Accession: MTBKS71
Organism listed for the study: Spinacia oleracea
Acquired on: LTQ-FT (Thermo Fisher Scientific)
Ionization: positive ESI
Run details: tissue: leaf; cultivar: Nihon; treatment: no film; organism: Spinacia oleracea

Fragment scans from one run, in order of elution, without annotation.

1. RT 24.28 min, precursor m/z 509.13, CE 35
347.08   100

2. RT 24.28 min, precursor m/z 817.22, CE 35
309.15   10
331.02   5
332.09   15
347.15   100
389.16   8
491.08   3
508.69   4
654.77   2
655.83   2
686.88   8
743.47   5
799.32   5
800.26   2

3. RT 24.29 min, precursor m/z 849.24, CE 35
349.44   29
424.25   32
479.48   35
515.26   29
641.31   71
685.20   35
689.29   35
690.76   100
704.35   29
723.75   46
758.51   47
811.83   97
817.58   87
830.55   72

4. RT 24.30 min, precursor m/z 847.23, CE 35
317.20   3
321.34   3
331.14   3
332.22   21
339.16   37
347.10   100
389.13   8
491.05   5
508.86   8
610.05   3
701.37   4
772.21   6
823.06   3
830.37   4

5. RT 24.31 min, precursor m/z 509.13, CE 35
333.07   10
347.07   100

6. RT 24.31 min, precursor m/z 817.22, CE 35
309.18   14
332.12   21
347.10   100
389.36   6
391.24   4
491.17   3
509.03   5
672.87   4
685.70   4
686.84   10
743.10   6
794.88   3
798.33   6
799.06   4

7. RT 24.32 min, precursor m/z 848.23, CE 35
331.99   19
333.30   18
339.23   20
347.01   100
348.26   57
394.32   12
433.68   13
490.33   45
491.31   14
685.82   13
752.36   11
758.21   12
814.17   16
824.87   29

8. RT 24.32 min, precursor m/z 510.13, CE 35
333.07   100
334.08   40
347.10   23
348.13   32

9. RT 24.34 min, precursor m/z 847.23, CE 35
317.27   4
321.05   4
331.12   3
332.09   14
339.07   20
347.16   100
389.16   9
491.22   6
500.96   2
508.96   5
666.99   4
715.97   5
772.50   5
828.84   4

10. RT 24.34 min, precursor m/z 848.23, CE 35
332.16   28
347.21   100
389.98   13
490.92   11
523.92   23
673.21   24
680.33   11
700.99   21
769.73   22
803.21   13
822.16   12
823.19   19
824.87   21
830.15   12

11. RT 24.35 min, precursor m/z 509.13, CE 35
333.09   100
347.09   88

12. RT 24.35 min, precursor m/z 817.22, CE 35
309.14   18
323.17   14
347.09   100
391.13   25
392.29   63
509.24   23
661.02   14
685.87   16
686.88   54
743.34   55
762.46   39
767.45   14
774.57   21
798.37   14
